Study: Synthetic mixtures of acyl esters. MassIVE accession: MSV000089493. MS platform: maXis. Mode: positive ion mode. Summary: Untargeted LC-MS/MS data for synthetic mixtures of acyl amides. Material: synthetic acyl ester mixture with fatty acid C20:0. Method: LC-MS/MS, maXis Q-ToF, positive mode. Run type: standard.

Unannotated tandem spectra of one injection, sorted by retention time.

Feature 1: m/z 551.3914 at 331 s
abundant (over 30%): 551.3910
less abundant (10 to 30%): 395.2752,353.2283
low abundance (up to 10%): 381.2622,367.2445,377.2646,391.2825,339.2130,363.2482,354.2302,549.4166,197.1103,324.2757,409.2920,350.2460,181.0814,396.2767,340.2168,368.2436,179.1016,419.3098,349.2168

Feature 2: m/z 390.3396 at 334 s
abundant (over 30%): 312.3253,149.0217
less abundant (10 to 30%): 313.3286
low abundance (up to 10%): 314.3304,150.0264

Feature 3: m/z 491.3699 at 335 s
abundant (over 30%): 491.3713
low abundance (up to 10%): 321.2411,489.3633,413.2612,488.3613,301.1232,377.2675

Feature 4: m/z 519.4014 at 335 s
abundant (over 30%): 519.4016
less abundant (10 to 30%): 321.2390,517.3740,195.1724,153.1252,275.1593,177.1618,225.0421
low abundance (up to 10%): 322.2436,149.1319,213.1854,223.0580,209.0785,257.0373,171.1385,255.2332,299.0542,178.1676,233.1145,239.1584,149.0434,237.2210

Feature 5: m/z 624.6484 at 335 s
abundant (over 30%): 312.3256
less abundant (10 to 30%): 622.0295,313.3289
low abundance (up to 10%): 623.0339,314.3299,540.0049

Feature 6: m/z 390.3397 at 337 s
abundant (over 30%): 312.3255,149.0214
less abundant (10 to 30%): 313.3289
low abundance (up to 10%): 150.0256

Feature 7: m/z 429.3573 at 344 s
abundant (over 30%): 352.3570,353.3617
low abundance (up to 10%): 312.3249,149.1294,195.1719,339.3212,247.2395,213.1851,170.1586,184.1679,163.1494,354.3659

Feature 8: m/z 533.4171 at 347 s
abundant (over 30%): 533.4174,321.2392
less abundant (10 to 30%): 531.3908,269.1347
low abundance (up to 10%): 405.2927,317.2108,247.1264,237.2228,322.2467,153.1295,149.1271,167.1411,177.1623,211.0959,155.0652,255.2330,173.1361,221.1129,307.1527,185.1473

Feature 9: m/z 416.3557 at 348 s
abundant (over 30%): 338.3417,303.3043,321.3146,339.3452
less abundant (10 to 30%): 149.1309,163.1464,153.1268,322.3179,156.1366,177.1639
low abundance (up to 10%): 226.2161,212.1972,170.1521,304.3073,240.2313,184.1671,167.1419,181.1583,205.1934,191.1786,268.2628,296.3278

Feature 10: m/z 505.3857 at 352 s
abundant (over 30%): 505.3856,503.4554
less abundant (10 to 30%): 321.2378
low abundance (up to 10%): 503.3757,502.3709,319.2238,248.1275

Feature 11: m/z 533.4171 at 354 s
abundant (over 30%): 533.4172,321.2391
low abundance (up to 10%): 322.2410,531.3890,167.1417,153.1253,149.1307,339.3256,323.2455,317.2078,237.2173,253.1743,531.3244,247.1328,355.2707,269.1279,340.3295

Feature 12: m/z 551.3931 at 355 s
abundant (over 30%): 551.3904
less abundant (10 to 30%): 377.2630,549.4025
low abundance (up to 10%): 363.2516,325.1978,367.2477,391.2849,381.2703,419.3116,395.2776,548.3953,311.1778,349.2329,339.3243,474.3268,267.1554,339.2177,343.2220,251.1238,353.2289,421.3203,335.2198

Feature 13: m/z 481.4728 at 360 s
abundant (over 30%): 268.2637,285.2911
less abundant (10 to 30%): 269.2642,149.1295
low abundance (up to 10%): 153.1263,410.3105,286.2985,147.1163,254.2438,175.1457,245.2237,263.2385,167.1414,179.1430,205.1945,159.1153,191.1734,162.1398,189.1671,267.2802,151.1156,228.2335

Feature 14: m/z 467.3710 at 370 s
abundant (over 30%): 467.3712
less abundant (10 to 30%): 163.1456
low abundance (up to 10%): 149.1295,167.1425,181.1544,465.2458,465.3561,237.2155,181.0820,219.2094,237.1046,223.0928,193.0759,263.1265,327.2294,267.1176,225.0712,465.2923

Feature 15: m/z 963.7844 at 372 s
abundant (over 30%): 493.3863,507.4005
less abundant (10 to 30%): 508.4040,494.3871,479.3670
low abundance (up to 10%): 505.3858,579.4216,480.3708,495.3932,509.4083,506.4114,481.3808,961.6709,211.1270,593.4400,961.6247,504.3986,507.2648,535.3883,566.4060,960.6727,534.3872

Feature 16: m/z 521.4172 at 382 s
abundant (over 30%): 519.4023,195.0971
less abundant (10 to 30%): 327.2239
low abundance (up to 10%): 267.1566,196.1025,518.3767,359.0257,299.0646,225.0443,179.0680,191.0674,519.2547

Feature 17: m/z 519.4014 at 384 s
abundant (over 30%): 519.4000,517.3729,195.0959
less abundant (10 to 30%): 339.3295,196.1067
low abundance (up to 10%): 299.0639,225.0404,517.4662,344.9771,359.0269,327.2256,353.3443

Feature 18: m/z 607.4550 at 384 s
abundant (over 30%): 607.4540
less abundant (10 to 30%): 395.2757,605.4205
low abundance (up to 10%): 409.2916,423.3122,353.2288,451.3342,207.0984,437.3227,391.2765,424.3128,405.2990,419.3142,433.3254,396.2743,438.3280,263.1618,296.2896,410.2997,447.3449,377.2676,339.2445

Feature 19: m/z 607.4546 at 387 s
abundant (over 30%): 607.4554
less abundant (10 to 30%): 409.2939
low abundance (up to 10%): 395.2758,423.3062,605.4212,437.3237,391.2791,405.2961,419.3138,353.2264,451.3409,377.2672,438.3274,225.1449,396.2803,410.2943,424.3099,197.1143,327.3373,339.2101,211.1289,419.2344

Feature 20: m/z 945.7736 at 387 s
abundant (over 30%): 507.4032
less abundant (10 to 30%): 508.4052,493.3862,607.4534,352.3537
low abundance (up to 10%): 547.4417,509.4073,461.3555,548.4420,271.1120,474.3897,401.1934,270.2484,494.3839,477.2313

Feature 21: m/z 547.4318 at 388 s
abundant (over 30%): 547.4337
less abundant (10 to 30%): 545.4034
low abundance (up to 10%): 321.2407,167.1403,177.1632,163.1449,213.1845,149.1304,322.2421,195.1741,257.0390,199.1696,433.3362,185.1509,545.3275,281.1727,249.1806,163.1195,181.1589,545.2860,363.1686,277.2077

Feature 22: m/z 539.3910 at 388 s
abundant (over 30%): 369.3345,537.4091
less abundant (10 to 30%): 370.3396,536.4398,209.0764
low abundance (up to 10%): 539.3892,159.0898,188.0677,181.0817,267.1221,435.3069,237.1069,149.1294,537.2722,153.1264,155.1031,193.0819,237.1498,295.1440,249.1102,536.3960

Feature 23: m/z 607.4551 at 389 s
abundant (over 30%): 607.4547
less abundant (10 to 30%): 395.2766
low abundance (up to 10%): 409.2907,437.3242,451.3409,353.2275,605.4192,423.3076,419.3098,377.2658,339.2157,410.2928,354.2330,433.3295,391.2841,296.2943,465.3598,327.3358,335.2185,424.3116,396.2776,197.1132

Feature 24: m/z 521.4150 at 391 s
abundant (over 30%): 521.4146
less abundant (10 to 30%): 153.1253,391.2789,197.1124,309.2037,171.1370
low abundance (up to 10%): 299.0599,225.0414,519.3984,519.3696,392.2878,263.2406,518.3759,479.3616,227.1979,310.2044,167.0525,183.0993,225.0710,519.4589,347.2889,344.9736

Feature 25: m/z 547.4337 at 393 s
abundant (over 30%): 547.4323
less abundant (10 to 30%): 545.3984
low abundance (up to 10%): 167.1418,209.0763,321.2375,267.1363,545.3535

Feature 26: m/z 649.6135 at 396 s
abundant (over 30%): 647.4481,251.1227
less abundant (10 to 30%): 533.3857,365.1918,419.3124,340.3557,153.1263,534.3823,167.1406
low abundance (up to 10%): 149.1301,199.1643,185.1540,223.0955,265.2560,341.3605,366.1959,267.1259,155.0688,195.1721,157.1280

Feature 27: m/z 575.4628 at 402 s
abundant (over 30%): 253.1398,321.2403,573.4188,177.1610,195.1698,213.1807,149.1330,331.2280

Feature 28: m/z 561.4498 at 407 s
abundant (over 30%): 561.4496
low abundance (up to 10%): 321.2409,559.3853,559.4382,322.2460,521.3749,559.5102,149.1283,501.3894,203.1272,319.2193,519.4048,282.2803

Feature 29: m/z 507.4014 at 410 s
abundant (over 30%): 507.4014
low abundance (up to 10%): 239.1597,225.1427,505.3778,295.2224,226.2096,327.2255,209.0799,221.1135,198.1469

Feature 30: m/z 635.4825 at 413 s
abundant (over 30%): 635.4849
less abundant (10 to 30%): 633.4564
low abundance (up to 10%): 349.2354,437.3197,423.3032,381.2630,465.3479,451.3370,405.2902,479.3725,433.3162,632.5015,309.2089,382.2685,438.3194,505.3510,452.3408,367.2440,466.3555,197.1095,493.3852,447.3424

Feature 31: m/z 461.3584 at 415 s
abundant (over 30%): 461.3592
less abundant (10 to 30%): 459.3278,458.3576
low abundance (up to 10%): 382.4115,419.3208,405.2215,326.3394

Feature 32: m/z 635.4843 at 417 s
abundant (over 30%): 635.4841
less abundant (10 to 30%): 381.2600
low abundance (up to 10%): 349.2327,423.3071,633.4528,465.3526,437.3221,451.3384,465.3157,367.2453,447.3457,461.3616,505.3448,405.3045,433.3298,363.2488,382.2653,506.3500,466.3604,479.3706,424.3087,419.3161

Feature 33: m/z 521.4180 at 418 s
abundant (over 30%): 521.4167
low abundance (up to 10%): 518.3809,519.3782,197.1138,519.2903,295.1463,295.2241,309.2330,237.1474,461.2506

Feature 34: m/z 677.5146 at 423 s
abundant (over 30%): 677.5084
less abundant (10 to 30%): 395.2530,675.4807,675.5180,181.1573,153.1261,396.2567
low abundance (up to 10%): 199.1687,163.1503,349.3110,213.1836,195.1736,357.2682,167.1419,157.1194,395.2140,227.1991,171.1367,350.3112,177.1603

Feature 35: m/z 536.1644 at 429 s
abundant (over 30%): 299.0599,167.0534,300.0613
less abundant (10 to 30%): 281.0495,149.0440,534.4459,344.9763,301.0603,359.0255,415.0350,225.0398,239.0927,147.0632
low abundance (up to 10%): 282.0516,240.2276,223.0621,271.2712,336.3253,326.9645,345.9748,221.0832,168.0537

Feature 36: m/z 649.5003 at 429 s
abundant (over 30%): 649.5012
less abundant (10 to 30%): 350.3405,341.1927
low abundance (up to 10%): 647.4512,451.3382,437.3252,395.2763,465.3574,351.3434,419.3125,381.2596,433.3302,479.3748,396.2794,352.3516,438.3224,447.3362,452.3397,239.1622,507.3944,335.2183,646.4981

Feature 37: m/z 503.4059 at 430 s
abundant (over 30%): 501.3765,503.4089

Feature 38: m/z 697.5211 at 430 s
abundant (over 30%): 697.5205,385.2193
less abundant (10 to 30%): 397.3070,355.2664
low abundance (up to 10%): 695.5144,382.3974,386.2182,337.2518,269.1335,398.3144,694.4715,233.1197

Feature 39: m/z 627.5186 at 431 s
abundant (over 30%): 332.2925,153.1253,625.5052,167.1403
less abundant (10 to 30%): 237.2194,177.1626,213.1856,163.1454,181.1579,149.1310,195.1708,185.1511
low abundance (up to 10%): 341.2796,171.1335,199.1664,624.4813,219.2097,333.2958,627.5229,323.2700,209.0771,157.1259

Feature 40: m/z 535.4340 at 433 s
abundant (over 30%): 535.4340
less abundant (10 to 30%): 240.2298
low abundance (up to 10%): 532.3862,271.2710,533.3857,251.1602,299.0622,282.2415,336.3248,225.1377,283.2412,241.2336,239.0935,254.2477,533.3183,167.0546,149.0457,181.1591,296.2246,533.2302,226.1756,344.9794

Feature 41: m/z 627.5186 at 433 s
abundant (over 30%): 625.4979,332.2902
less abundant (10 to 30%): 167.1424,333.2943,149.1320
low abundance (up to 10%): 153.1256,213.1836,195.1735,181.1549,627.5115,163.1458,255.2323,251.1209,199.1661,237.2229,251.2383,624.4828,177.1599,157.1196,323.2727,253.1024,625.4150

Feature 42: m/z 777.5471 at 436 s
abundant (over 30%): 777.5508
less abundant (10 to 30%): 465.3130,491.3343,621.4398,466.3239,335.2228,355.2615
low abundance (up to 10%): 622.4385,309.2047,775.5391,492.3460,397.3121,309.1716,245.1506,309.2801,309.1279,775.4019,430.3121

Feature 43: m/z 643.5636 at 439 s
abundant (over 30%): 643.5641
less abundant (10 to 30%): 345.2720
low abundance (up to 10%): 641.5375,346.2818,640.5236,601.5149,197.0748,199.1684,641.3470,165.0509

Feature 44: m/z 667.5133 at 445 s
abundant (over 30%): 355.2627
less abundant (10 to 30%): 356.2665,667.5145,664.5201,355.2072
low abundance (up to 10%): 665.5188,245.1508,664.5876,273.1844,145.0994,247.1686,254.2001,227.1761,213.1651,357.2706,337.2508,199.1476,159.1169,259.1691,665.4772,299.1999,175.1459

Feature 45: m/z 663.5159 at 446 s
abundant (over 30%): 663.5176,355.2627
less abundant (10 to 30%): 409.2927
low abundance (up to 10%): 395.2741,451.3338,356.2626,247.1651,245.1539,465.3523,493.3872,273.1809,355.2070,213.1616,227.1770,489.3898,353.3423,661.3887,507.3885,433.3296,253.1770,475.3637

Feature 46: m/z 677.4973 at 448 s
abundant (over 30%): 677.4974
less abundant (10 to 30%): 563.4268,251.1234,365.1928,449.3586
low abundance (up to 10%): 564.4315,366.1971,391.2808,397.3122,252.1259,450.3617,565.4366,547.4004,383.2083,309.2009,355.2676,263.2328,215.1776,269.1393,392.2894,335.2218,465.3092

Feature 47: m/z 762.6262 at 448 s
abundant (over 30%): 355.2628,356.2633
less abundant (10 to 30%): 373.2726
low abundance (up to 10%): 374.2738,245.1534,338.2522,213.1628,759.5847,759.5295

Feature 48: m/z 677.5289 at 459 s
abundant (over 30%): 677.5323
low abundance (up to 10%): 369.2208,423.3087,465.3560,507.4007,409.2941,493.3909,479.3627,675.5333,391.2817,405.3000,424.3128,410.2979,447.3448,466.3617,641.5175,480.3802,181.0809,253.1744,494.3823,489.4041,295.2268

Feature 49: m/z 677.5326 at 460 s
abundant (over 30%): 677.5330
low abundance (up to 10%): 423.3082,409.2891,479.3701,369.2239,493.3866,461.3591,465.3550,507.3944,475.3742,410.2971,447.3463,466.3573,424.3106,508.3849,489.3768,494.3865,675.5547,405.2905,521.4081,476.3796,239.1563

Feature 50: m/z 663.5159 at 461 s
abundant (over 30%): 663.5166
less abundant (10 to 30%): 495.2667,551.3285
low abundance (up to 10%): 439.2036,607.3895,433.3275,423.3112,461.3610,496.2699,552.3237,395.2765,447.3454,409.2922,475.3828,383.1400,462.3624,489.3961,608.3920,437.3273,661.3528,490.4020,434.3362

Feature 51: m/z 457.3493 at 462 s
abundant (over 30%): 457.3481
low abundance (up to 10%): 209.0751,235.1256,455.3806

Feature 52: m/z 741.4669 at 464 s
abundant (over 30%): 551.3268,607.3898,495.2641,663.4524,608.3943,552.3312
less abundant (10 to 30%): 664.4579,496.2675,439.2030
low abundance (up to 10%): 665.4592,609.3979,553.3331,440.2049,497.2710

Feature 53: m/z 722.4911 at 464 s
abundant (over 30%): 685.4346,551.3268,607.3903,495.2644,663.4530
less abundant (10 to 30%): 552.3320,608.3944,664.4561,686.4381,496.2684,439.1998
low abundance (up to 10%): 553.3325,609.3938,665.4589,497.2693,440.2082

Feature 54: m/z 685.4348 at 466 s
abundant (over 30%): 685.4344

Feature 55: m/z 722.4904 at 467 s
abundant (over 30%): 551.3269,495.2651,607.3892,663.4523,685.4344,552.3314,608.3918
less abundant (10 to 30%): 496.2675,664.4549,439.2013
low abundance (up to 10%): 686.4409,609.3951,497.2692,553.3351,665.4644,440.2075,383.1422

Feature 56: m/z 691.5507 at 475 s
abundant (over 30%): 691.5508
less abundant (10 to 30%): 383.2391
low abundance (up to 10%): 423.3103,437.3217,479.3683,493.3832,507.4034,689.4905,438.3294,426.4292,475.3710,406.3054,419.3018,211.1330

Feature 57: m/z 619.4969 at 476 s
abundant (over 30%): 619.4922
less abundant (10 to 30%): 477.3958,307.1882,617.4814,617.5136
low abundance (up to 10%): 540.0076,449.3633,353.9568,335.2180,324.3250,617.4163,455.9804,477.9923,478.3931,415.9645

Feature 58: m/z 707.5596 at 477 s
abundant (over 30%): 707.5587,395.2547
low abundance (up to 10%): 396.2570,705.5305,397.2584,393.2254,563.4354

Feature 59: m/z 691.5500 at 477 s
abundant (over 30%): 691.5474
low abundance (up to 10%): 437.3231,423.3077,479.3658,507.3986,493.3880,383.2440,494.3993,508.4078,689.5258,475.3764,357.2746,461.3523

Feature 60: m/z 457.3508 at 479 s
abundant (over 30%): 457.3502
